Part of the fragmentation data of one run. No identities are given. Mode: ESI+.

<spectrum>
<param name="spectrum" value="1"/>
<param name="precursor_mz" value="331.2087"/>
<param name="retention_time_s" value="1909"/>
<mz_array>98.9846 258.8771 268.2635 269.2668 270.2699 284.8561 302.8670 331.2090</mz_array>
<intensity_array>28 19 14 100 12 6 21 97</intensity_array>
</spectrum>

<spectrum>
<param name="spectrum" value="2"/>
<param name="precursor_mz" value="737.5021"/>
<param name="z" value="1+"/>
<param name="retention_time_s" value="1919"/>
<mz_array>59.0498 130.0109 133.8277 138.8420 147.0529 229.1061 425.9808 562.1534 689.0745 697.0746 737.5040</mz_array>
<intensity_array>3 3 3 3 3 3 3 3 4 3 100</intensity_array>
</spectrum>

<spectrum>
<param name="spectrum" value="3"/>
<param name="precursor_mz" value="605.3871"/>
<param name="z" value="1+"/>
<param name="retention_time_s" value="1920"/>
<mz_array>90.9771 300.0734 474.0972 485.3661 533.5806 605.3855</mz_array>
<intensity_array>2 2 2 2 2 100</intensity_array>
</spectrum>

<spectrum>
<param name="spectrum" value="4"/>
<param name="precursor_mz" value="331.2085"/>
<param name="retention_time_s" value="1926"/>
<mz_array>98.9846 258.8771 268.2634 269.2667 270.2700 284.8562 302.8669 331.2089</mz_array>
<intensity_array>29 17 16 97 13 6 23 100</intensity_array>
</spectrum>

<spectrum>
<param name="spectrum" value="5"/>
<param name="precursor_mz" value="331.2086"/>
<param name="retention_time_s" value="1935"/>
<mz_array>98.9846 258.8770 268.2633 269.2667 270.2700 284.8562 302.8670 331.2089</mz_array>
<intensity_array>29 17 14 100 12 5 20 98</intensity_array>
</spectrum>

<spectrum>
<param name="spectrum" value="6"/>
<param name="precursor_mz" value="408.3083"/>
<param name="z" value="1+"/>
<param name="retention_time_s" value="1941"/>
<mz_array>81.0194 94.0271 101.0606 108.0425 122.0581 136.0737 150.0895 164.1056 178.1210 192.1368 206.1525 221.1757 248.1630 250.1787 251.1807 266.1737</mz_array>
<intensity_array>100 36 9 10 9 9 13 14 18 9 10 7 5 62 5 21</intensity_array>
</spectrum>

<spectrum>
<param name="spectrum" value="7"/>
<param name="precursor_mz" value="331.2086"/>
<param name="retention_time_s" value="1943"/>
<mz_array>98.9846 258.8772 268.2635 269.2668 270.2701 284.8558 302.8671 331.2090</mz_array>
<intensity_array>24 18 15 94 14 5 22 100</intensity_array>
</spectrum>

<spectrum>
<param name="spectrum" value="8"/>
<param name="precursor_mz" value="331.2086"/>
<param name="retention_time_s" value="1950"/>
<mz_array>98.9846 258.8771 268.2635 269.2668 270.2697 284.8562 302.8669 331.2090</mz_array>
<intensity_array>27 20 15 98 14 7 23 100</intensity_array>
</spectrum>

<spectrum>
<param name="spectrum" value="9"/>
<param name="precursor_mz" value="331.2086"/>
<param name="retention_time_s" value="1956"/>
<mz_array>98.9846 258.8771 268.2635 269.2667 270.2697 284.8554 302.8668 331.2088</mz_array>
<intensity_array>28 20 15 99 15 7 21 100</intensity_array>
</spectrum>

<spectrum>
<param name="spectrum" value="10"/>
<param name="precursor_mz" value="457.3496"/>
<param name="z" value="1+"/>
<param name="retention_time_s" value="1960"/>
<mz_array>57.0706 59.0500 60.0815 81.0703 85.0290 89.0602 90.9770 129.0524 159.0137 173.0291 457.3500</mz_array>
<intensity_array>2 4 3 1 23 1 6 7 2 3 100</intensity_array>
</spectrum>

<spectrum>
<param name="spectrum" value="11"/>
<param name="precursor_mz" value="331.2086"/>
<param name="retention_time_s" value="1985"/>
<mz_array>98.9846 258.8772 268.2635 269.2669 270.2698 284.8565 302.8670 331.2089</mz_array>
<intensity_array>26 18 15 99 15 6 23 100</intensity_array>
</spectrum>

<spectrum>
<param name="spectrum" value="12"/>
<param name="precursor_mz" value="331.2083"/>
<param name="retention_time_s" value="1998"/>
<mz_array>98.9846 258.8772 268.2632 269.2668 270.2699 284.8564 302.8670 331.2089</mz_array>
<intensity_array>26 20 14 99 14 6 23 100</intensity_array>
</spectrum>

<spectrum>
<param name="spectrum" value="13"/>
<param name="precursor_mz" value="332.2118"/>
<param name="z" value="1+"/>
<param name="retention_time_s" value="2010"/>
<mz_array>98.9846 176.9894 180.8632 242.8641 258.8772 259.8776 260.8748 268.2633 269.2668 270.2700 271.2728 285.8569 286.8540 302.8667 303.8675 304.8646 332.2123</mz_array>
<intensity_array>27 3 3 4 4 12 39 7 15 57 6 4 12 3 15 44 100</intensity_array>
</spectrum>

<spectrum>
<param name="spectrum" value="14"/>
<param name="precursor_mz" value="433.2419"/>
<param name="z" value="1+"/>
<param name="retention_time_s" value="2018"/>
<mz_array>93.0702 95.0860 98.9845 158.0172 159.0132 160.0144 172.0328 173.0288 174.0300</mz_array>
<intensity_array>5 4 9 6 100 4 5 88 4</intensity_array>
</spectrum>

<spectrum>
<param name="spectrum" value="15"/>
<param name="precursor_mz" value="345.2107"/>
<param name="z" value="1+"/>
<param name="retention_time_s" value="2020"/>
<mz_array>66.9763 69.0708 81.0708 83.0863 95.0864 97.1021 255.1580 266.2492 273.1691 279.2324 283.2478 284.2596 285.2637 287.1481 334.2523 335.2490 343.1631 345.2152</mz_array>
<intensity_array>5 5 6 5 8 6 10 8 7 6 7 100 6 6 6 5 8 61</intensity_array>
</spectrum>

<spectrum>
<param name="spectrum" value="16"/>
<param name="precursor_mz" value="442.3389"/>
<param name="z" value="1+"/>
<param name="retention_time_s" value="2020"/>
<mz_array>57.0346 59.0502 81.0708 89.0607 90.9775 117.0918 139.0160 175.1340</mz_array>
<intensity_array>10 100 5 4 11 34 5 7</intensity_array>
</spectrum>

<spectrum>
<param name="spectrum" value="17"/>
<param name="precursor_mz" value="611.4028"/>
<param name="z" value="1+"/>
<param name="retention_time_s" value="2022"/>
<mz_array>57.0707 59.0499 89.0603 90.9772 241.1961 259.2065 291.2331 323.1353 341.1458 355.1606 356.1648</mz_array>
<intensity_array>4 5 10 4 5 15 14 34 10 100 10</intensity_array>
</spectrum>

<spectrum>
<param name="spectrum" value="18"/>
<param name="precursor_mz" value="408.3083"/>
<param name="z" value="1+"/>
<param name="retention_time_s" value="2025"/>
<mz_array>81.0191 94.0268 95.0346 101.0601 108.0423 122.0579 136.0734 150.0890 164.1047 178.1202 192.1360 206.1513 221.1747 248.1628 250.1777 266.1730</mz_array>
<intensity_array>100 36 4 19 12 7 11 13 12 15 9 11 8 5 55 5</intensity_array>
</spectrum>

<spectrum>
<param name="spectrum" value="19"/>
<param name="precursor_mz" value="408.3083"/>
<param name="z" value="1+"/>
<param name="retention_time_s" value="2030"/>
<mz_array>81.0191 94.0268 101.0600 108.0423 122.0579 136.0734 150.0889 164.1048 178.1202 192.1358 206.1514 221.1742 248.1628 250.1778 266.1718</mz_array>
<intensity_array>100 35 7 9 7 9 13 16 15 10 12 6 5 58 7</intensity_array>
</spectrum>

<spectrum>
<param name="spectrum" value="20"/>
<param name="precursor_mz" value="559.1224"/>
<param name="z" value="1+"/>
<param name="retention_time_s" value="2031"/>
<mz_array>59.0500 117.0913 305.2484 369.1779 370.1811 371.1738 372.1781 373.1731</mz_array>
<intensity_array>100 27 10 19 4 14 5 14</intensity_array>
</spectrum>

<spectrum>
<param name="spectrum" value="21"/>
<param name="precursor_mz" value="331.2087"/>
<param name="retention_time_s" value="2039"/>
<mz_array>98.9846 258.8771 268.2636 269.2668 270.2700 284.8564 302.8670 331.2089</mz_array>
<intensity_array>27 18 15 94 14 7 21 100</intensity_array>
</spectrum>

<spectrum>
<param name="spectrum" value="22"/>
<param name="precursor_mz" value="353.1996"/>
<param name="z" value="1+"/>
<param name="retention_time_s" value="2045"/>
<mz_array>84.9603 102.9707 353.1998</mz_array>
<intensity_array>100 14 70</intensity_array>
</spectrum>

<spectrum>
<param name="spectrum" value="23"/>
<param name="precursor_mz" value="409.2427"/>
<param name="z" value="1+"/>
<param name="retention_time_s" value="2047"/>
<mz_array>69.0706 81.0191 94.0268 101.0601 158.0171 159.0132 172.0328 173.0288 225.9462 250.1778</mz_array>
<intensity_array>4 11 4 13 7 100 6 96 5 6</intensity_array>
</spectrum>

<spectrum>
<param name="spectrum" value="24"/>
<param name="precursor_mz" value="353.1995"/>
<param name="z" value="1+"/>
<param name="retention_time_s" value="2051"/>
<mz_array>84.9602 102.9706 353.1997</mz_array>
<intensity_array>100 11 69</intensity_array>
</spectrum>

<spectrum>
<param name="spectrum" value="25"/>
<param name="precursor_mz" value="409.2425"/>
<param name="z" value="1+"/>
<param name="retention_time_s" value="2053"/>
<mz_array>81.0191 101.0602 158.0170 159.0132 172.0327 173.0289 225.9467 250.1778</mz_array>
<intensity_array>7 15 7 100 6 93 6 5</intensity_array>
</spectrum>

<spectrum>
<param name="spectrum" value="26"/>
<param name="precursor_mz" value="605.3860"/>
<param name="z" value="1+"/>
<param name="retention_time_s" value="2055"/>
<mz_array>59.0498 67.0552 90.9767 126.8368 136.8489 173.1093 335.1656 337.1813 337.2216 355.1929 355.2303 356.1971 517.7141 525.3085 605.3870</mz_array>
<intensity_array>2 2 2 2 1 1 7 12 14 15 3 1 2 2 100</intensity_array>
</spectrum>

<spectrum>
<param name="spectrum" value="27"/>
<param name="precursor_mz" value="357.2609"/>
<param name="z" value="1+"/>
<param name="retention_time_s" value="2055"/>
<mz_array>57.0707 69.0707 88.9531 91.0577 106.9633 257.0997 296.2249 296.2945 297.2987 357.2607</mz_array>
<intensity_array>6 5 32 4 9 5 6 100 8 84</intensity_array>
</spectrum>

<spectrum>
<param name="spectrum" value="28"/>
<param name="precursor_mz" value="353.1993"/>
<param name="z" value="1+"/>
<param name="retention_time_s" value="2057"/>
<mz_array>84.9602 102.9706 353.1996</mz_array>
<intensity_array>100 11 69</intensity_array>
</spectrum>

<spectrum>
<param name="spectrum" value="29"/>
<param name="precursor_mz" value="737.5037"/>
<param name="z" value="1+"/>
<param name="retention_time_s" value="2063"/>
<mz_array>59.0500 68.9749 88.9495 89.0600 190.1156 348.9652 443.6521 628.7469 703.0716 737.5010</mz_array>
<intensity_array>4 2 2 3 2 2 2 2 2 100</intensity_array>
</spectrum>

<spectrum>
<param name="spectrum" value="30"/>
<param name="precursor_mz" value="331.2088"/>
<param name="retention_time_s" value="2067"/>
<mz_array>98.9846 258.8772 268.2635 269.2668 270.2699 284.8562 302.8671 331.2090</mz_array>
<intensity_array>25 20 14 95 14 8 24 100</intensity_array>
</spectrum>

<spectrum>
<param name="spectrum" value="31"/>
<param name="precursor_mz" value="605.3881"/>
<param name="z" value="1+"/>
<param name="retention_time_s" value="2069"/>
<mz_array>57.0706 59.0498 457.2469 605.3878</mz_array>
<intensity_array>2 2 2 100</intensity_array>
</spectrum>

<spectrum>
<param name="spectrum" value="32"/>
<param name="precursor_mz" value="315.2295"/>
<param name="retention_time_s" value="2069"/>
<mz_array>90.9771 172.9425 176.8680 238.8683 254.2121 254.2483 256.8790 257.8805 258.8775 269.2670 282.8581 300.8688 301.8704 302.8675</mz_array>
<intensity_array>7 5 9 13 24 15 100 15 4 4 21 84 18 8</intensity_array>
</spectrum>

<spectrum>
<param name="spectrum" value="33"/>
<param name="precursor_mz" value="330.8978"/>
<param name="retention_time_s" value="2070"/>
<mz_array>98.9846 258.8772 268.2635 269.2668 270.2698 284.8562 302.8669</mz_array>
<intensity_array>19 14 15 100 9 4 18</intensity_array>
</spectrum>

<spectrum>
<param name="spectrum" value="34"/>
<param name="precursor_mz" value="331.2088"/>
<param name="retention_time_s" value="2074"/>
<mz_array>98.9846 258.8773 268.2635 269.2668 270.2700 284.8564 302.8669 331.2089</mz_array>
<intensity_array>27 18 14 99 13 6 21 100</intensity_array>
</spectrum>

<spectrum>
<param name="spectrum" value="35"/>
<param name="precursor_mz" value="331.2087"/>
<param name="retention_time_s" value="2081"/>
<mz_array>98.9846 258.8772 268.2635 269.2668 270.2701 284.8564 302.8670 331.2089</mz_array>
<intensity_array>23 20 14 93 14 6 24 100</intensity_array>
</spectrum>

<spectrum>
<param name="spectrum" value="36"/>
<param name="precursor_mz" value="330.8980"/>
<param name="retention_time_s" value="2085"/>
<mz_array>98.9846 258.8772 268.2633 269.2667 270.2699 284.8560 302.8669</mz_array>
<intensity_array>19 13 14 100 9 4 15</intensity_array>
</spectrum>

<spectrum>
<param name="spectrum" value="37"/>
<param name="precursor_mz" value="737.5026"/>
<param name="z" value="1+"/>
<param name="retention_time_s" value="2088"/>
<mz_array>52.9660 89.0603 90.9773 181.2075 242.9226 737.5012</mz_array>
<intensity_array>2 3 4 2 2 100</intensity_array>
</spectrum>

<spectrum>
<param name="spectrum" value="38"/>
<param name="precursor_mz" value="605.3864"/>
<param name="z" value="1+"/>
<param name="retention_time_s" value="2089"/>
<mz_array>64.8864 90.9770 118.0659 161.0666 225.2354 391.7573 464.0938 531.0542 605.3880</mz_array>
<intensity_array>2 3 2 2 1 2 2 2 100</intensity_array>
</spectrum>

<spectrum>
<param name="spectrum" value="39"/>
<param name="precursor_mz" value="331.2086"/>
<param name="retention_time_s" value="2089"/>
<mz_array>98.9846 258.8770 268.2634 269.2668 270.2700 284.8559 302.8669 331.2089</mz_array>
<intensity_array>25 18 14 100 14 7 20 100</intensity_array>
</spectrum>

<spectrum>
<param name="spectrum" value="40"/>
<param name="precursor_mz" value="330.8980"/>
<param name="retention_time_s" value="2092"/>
<mz_array>98.9846 258.8771 268.2634 269.2667 270.2698 284.8563 302.8669</mz_array>
<intensity_array>21 15 15 100 10 5 19</intensity_array>
</spectrum>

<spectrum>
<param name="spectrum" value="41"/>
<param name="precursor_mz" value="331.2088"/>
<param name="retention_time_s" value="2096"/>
<mz_array>98.9846 258.8772 268.2635 269.2668 270.2700 284.8561 302.8669 331.2089</mz_array>
<intensity_array>22 21 14 94 14 6 25 100</intensity_array>
</spectrum>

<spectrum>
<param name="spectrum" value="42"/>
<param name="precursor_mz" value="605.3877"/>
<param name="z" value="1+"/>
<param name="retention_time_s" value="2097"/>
<mz_array>59.0499 68.0756 80.9483 90.9764 358.8281 439.7692 605.3865</mz_array>
<intensity_array>2 1 1 2 1 1 100</intensity_array>
</spectrum>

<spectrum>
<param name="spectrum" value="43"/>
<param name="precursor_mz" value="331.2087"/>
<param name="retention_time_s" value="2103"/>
<mz_array>98.9846 258.8772 268.2635 269.2668 270.2700 284.8561 302.8670 331.2090</mz_array>
<intensity_array>26 19 15 97 14 6 21 100</intensity_array>
</spectrum>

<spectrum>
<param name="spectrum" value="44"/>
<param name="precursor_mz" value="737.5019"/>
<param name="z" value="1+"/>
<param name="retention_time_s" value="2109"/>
<mz_array>68.8980 90.9772 97.9583 299.0679 595.5359 737.5027</mz_array>
<intensity_array>2 5 3 2 3 100</intensity_array>
</spectrum>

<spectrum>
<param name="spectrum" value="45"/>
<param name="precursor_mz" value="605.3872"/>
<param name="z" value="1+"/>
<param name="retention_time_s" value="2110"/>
<mz_array>50.0008 59.0498 80.9482 87.0436 89.0601 90.9770 173.0117 273.0200 371.2834 605.3882</mz_array>
<intensity_array>1 2 1 1 1 3 1 1 2 100</intensity_array>
</spectrum>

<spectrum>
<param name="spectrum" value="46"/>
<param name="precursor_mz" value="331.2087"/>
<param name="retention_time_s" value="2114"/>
<mz_array>98.9846 258.8771 268.2634 269.2667 270.2695 284.8557 302.8668 331.2088</mz_array>
<intensity_array>25 21 15 93 12 7 25 100</intensity_array>
</spectrum>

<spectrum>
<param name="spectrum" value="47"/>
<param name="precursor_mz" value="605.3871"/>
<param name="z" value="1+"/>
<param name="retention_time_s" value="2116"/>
<mz_array>90.9769 93.8563 525.3134 605.3876</mz_array>
<intensity_array>2 2 2 100</intensity_array>
</spectrum>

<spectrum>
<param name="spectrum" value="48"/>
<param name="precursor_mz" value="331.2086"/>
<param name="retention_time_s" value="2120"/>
<mz_array>98.9846 258.8770 268.2632 269.2667 270.2698 284.8559 302.8667 331.2087</mz_array>
<intensity_array>23 17 13 89 13 5 23 100</intensity_array>
</spectrum>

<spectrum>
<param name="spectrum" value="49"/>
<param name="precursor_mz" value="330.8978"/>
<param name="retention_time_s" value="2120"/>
<mz_array>98.9845 258.8770 268.2632 269.2666 270.2698 284.8563 302.8668</mz_array>
<intensity_array>21 15 15 100 9 5 17</intensity_array>
</spectrum>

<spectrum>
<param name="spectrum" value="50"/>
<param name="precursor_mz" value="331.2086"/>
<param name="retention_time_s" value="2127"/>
<mz_array>98.9846 258.8771 268.2635 269.2668 270.2699 284.8559 302.8670 331.2089</mz_array>
<intensity_array>24 19 15 96 14 7 22 100</intensity_array>
</spectrum>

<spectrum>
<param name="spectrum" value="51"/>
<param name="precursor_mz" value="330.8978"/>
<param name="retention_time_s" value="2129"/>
<mz_array>98.9846 258.8771 268.2636 269.2668 270.2700 284.8560 302.8670</mz_array>
<intensity_array>20 13 15 100 9 4 17</intensity_array>
</spectrum>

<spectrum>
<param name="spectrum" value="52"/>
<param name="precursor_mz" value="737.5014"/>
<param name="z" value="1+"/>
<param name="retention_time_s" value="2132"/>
<mz_array>59.0500 59.9659 90.9773 98.1217 319.8791 333.6614 550.3356 553.0427 737.5026</mz_array>
<intensity_array>3 2 7 2 2 2 2 3 100</intensity_array>
</spectrum>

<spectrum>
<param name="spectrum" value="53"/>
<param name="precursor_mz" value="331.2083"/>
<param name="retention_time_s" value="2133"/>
<mz_array>98.9846 258.8772 268.2633 269.2667 270.2697 284.8560 302.8669 331.2088</mz_array>
<intensity_array>25 20 14 96 14 6 24 100</intensity_array>
</spectrum>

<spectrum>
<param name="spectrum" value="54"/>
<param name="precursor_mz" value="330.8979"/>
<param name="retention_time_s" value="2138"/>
<mz_array>98.9846 258.8773 268.2635 269.2668 270.2698 284.8560 302.8670</mz_array>
<intensity_array>19 14 15 100 9 4 15</intensity_array>
</spectrum>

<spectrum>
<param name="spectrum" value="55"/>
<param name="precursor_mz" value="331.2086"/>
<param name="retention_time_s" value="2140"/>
<mz_array>98.9846 258.8771 268.2635 269.2668 270.2698 284.8564 302.8669 331.2089</mz_array>
<intensity_array>22 18 14 94 14 6 21 100</intensity_array>
</spectrum>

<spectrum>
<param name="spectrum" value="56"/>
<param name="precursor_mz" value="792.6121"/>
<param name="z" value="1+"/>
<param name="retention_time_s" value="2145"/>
<mz_array>59.0498 121.0286 237.2024 270.1454 301.1394 402.3350 403.3382 413.2655 414.2692 527.8180</mz_array>
<intensity_array>6 4 4 4 14 84 6 100 6 4</intensity_array>
</spectrum>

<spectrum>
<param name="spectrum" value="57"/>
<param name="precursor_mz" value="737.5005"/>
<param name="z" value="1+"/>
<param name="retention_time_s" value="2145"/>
<mz_array>59.0501 74.9514 90.9772 309.9924 339.3707 345.1799 362.7849 442.5217 543.1541 673.0211 734.7915 737.5023</mz_array>
<intensity_array>2 2 3 2 2 2 2 2 2 2 2 100</intensity_array>
</spectrum>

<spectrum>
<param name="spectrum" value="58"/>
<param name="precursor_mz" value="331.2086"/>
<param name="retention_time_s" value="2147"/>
<mz_array>98.9845 258.8770 268.2635 269.2667 270.2698 284.8561 302.8668 331.2089</mz_array>
<intensity_array>24 20 14 95 13 6 24 100</intensity_array>
</spectrum>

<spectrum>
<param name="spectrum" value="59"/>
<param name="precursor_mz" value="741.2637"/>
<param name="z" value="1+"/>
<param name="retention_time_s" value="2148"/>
<mz_array>189.0159 301.1414 350.9861 413.2666 414.2689</mz_array>
<intensity_array>9 28 7 100 29</intensity_array>
</spectrum>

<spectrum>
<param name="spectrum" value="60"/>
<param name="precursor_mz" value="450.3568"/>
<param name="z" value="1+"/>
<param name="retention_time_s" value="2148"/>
<mz_array>59.0611 60.0816 89.0602 90.9772 313.2061 331.2164 370.3021 405.2159</mz_array>
<intensity_array>23 100 10 7 6 5 9 6</intensity_array>
</spectrum>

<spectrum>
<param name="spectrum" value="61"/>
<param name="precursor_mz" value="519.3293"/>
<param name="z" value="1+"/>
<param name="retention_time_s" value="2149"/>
<mz_array>91.0580 95.0858 129.0523 149.0444 167.0557 171.0049 184.0730 262.2530 280.2638 299.0616 301.1408 344.9754 359.0281 364.7796 413.2662 414.2705 500.4816 501.4860</mz_array>
<intensity_array>12 5 75 6 21 6 7 5 7 42 24 11 7 8 100 13 16 8</intensity_array>
</spectrum>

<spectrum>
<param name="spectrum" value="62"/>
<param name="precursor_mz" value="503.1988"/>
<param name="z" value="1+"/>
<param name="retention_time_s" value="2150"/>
<mz_array>71.0861 149.0233 216.9479 259.9411 260.9379 276.9497 277.9517 278.9486 279.9525 338.8013 340.7990 403.2302</mz_array>
<intensity_array>4 6 9 5 22 15 22 100 5 4 5 5</intensity_array>
</spectrum>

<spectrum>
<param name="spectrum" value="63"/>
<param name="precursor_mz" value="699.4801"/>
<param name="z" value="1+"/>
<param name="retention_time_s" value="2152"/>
<mz_array>101.0601 301.1418 309.2021 413.2663 414.2712</mz_array>
<intensity_array>18 19 20 100 9</intensity_array>
</spectrum>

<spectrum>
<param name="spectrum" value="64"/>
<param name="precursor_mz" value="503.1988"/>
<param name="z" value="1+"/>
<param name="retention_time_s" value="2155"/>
<mz_array>71.0862 149.0232 215.9511 216.9479 259.9410 260.9377 276.9496 277.9517 278.9486 296.9592 338.8011 340.7987 403.2302</mz_array>
<intensity_array>5 6 4 9 6 19 14 24 100 4 7 8 6</intensity_array>
</spectrum>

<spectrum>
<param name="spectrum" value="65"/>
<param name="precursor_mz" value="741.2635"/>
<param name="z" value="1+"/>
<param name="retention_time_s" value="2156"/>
<mz_array>90.9773 301.1406 350.9868 413.2661 414.2700</mz_array>
<intensity_array>7 35 9 100 20</intensity_array>
</spectrum>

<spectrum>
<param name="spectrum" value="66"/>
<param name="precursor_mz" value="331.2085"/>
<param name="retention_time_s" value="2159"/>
<mz_array>98.9846 258.8770 268.2633 269.2667 270.2699 284.8561 302.8667 331.2088</mz_array>
<intensity_array>25 19 14 92 14 5 22 100</intensity_array>
</spectrum>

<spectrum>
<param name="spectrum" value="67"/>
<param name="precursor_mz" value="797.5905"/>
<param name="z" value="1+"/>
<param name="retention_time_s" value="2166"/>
<mz_array>184.0744 301.1418 413.2662 414.2680</mz_array>
<intensity_array>4 11 100 5</intensity_array>
</spectrum>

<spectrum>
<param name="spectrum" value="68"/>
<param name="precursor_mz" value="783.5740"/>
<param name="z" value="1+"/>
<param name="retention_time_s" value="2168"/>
<mz_array>184.0734 301.1422 393.2974 394.3015 413.2658</mz_array>
<intensity_array>30 5 100 5 49</intensity_array>
</spectrum>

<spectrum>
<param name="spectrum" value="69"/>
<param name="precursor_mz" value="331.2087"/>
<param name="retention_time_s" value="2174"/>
<mz_array>98.9846 258.8771 268.2635 269.2668 270.2698 284.8560 302.8671 331.2090</mz_array>
<intensity_array>21 20 14 91 12 7 24 100</intensity_array>
</spectrum>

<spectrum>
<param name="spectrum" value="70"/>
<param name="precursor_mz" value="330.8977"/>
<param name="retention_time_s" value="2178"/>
<mz_array>98.9846 258.8771 268.2633 269.2667 270.2697 284.8561 302.8669</mz_array>
<intensity_array>20 16 15 100 9 5 19</intensity_array>
</spectrum>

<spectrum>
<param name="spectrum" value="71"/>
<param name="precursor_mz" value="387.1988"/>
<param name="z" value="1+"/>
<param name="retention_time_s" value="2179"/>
<mz_array>57.0709 59.0502 60.0818 69.0708 111.1177 149.0240 191.0324 212.9532 230.9638 247.0957 256.9430 263.0900 274.9539 275.9572 287.1474 288.1524 321.1422 387.1985</mz_array>
<intensity_array>7 6 7 6 4 32 5 25 4 12 19 15 100 7 76 4 17 45</intensity_array>
</spectrum>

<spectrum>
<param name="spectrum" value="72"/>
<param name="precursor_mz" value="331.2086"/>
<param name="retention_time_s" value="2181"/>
<mz_array>98.9846 240.8659 258.8771 268.2634 269.2668 270.2699 284.8558 302.8668 331.2089</mz_array>
<intensity_array>23 4 22 14 91 14 7 26 100</intensity_array>
</spectrum>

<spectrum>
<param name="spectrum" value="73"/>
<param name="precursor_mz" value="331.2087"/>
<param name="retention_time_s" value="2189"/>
<mz_array>98.9846 240.8666 258.8771 268.2633 269.2668 270.2698 284.8560 302.8669 331.2089</mz_array>
<intensity_array>24 4 19 13 87 13 6 23 100</intensity_array>
</spectrum>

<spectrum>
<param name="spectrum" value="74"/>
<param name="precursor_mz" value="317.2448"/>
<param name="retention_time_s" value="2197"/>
<mz_array>90.9771 178.8665 226.8436 240.8667 256.2269 258.8770 259.8781 284.8558 288.8432 302.8670 303.8684 317.2443</mz_array>
<intensity_array>6 8 6 18 38 94 9 25 39 100 10 7</intensity_array>
</spectrum>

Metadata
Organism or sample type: Bathymodiolus gladius
Acquired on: Q Exactive
Preparation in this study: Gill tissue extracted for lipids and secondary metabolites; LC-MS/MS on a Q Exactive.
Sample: material: gill tissue
Study: Bathymodiolus comp
Accession: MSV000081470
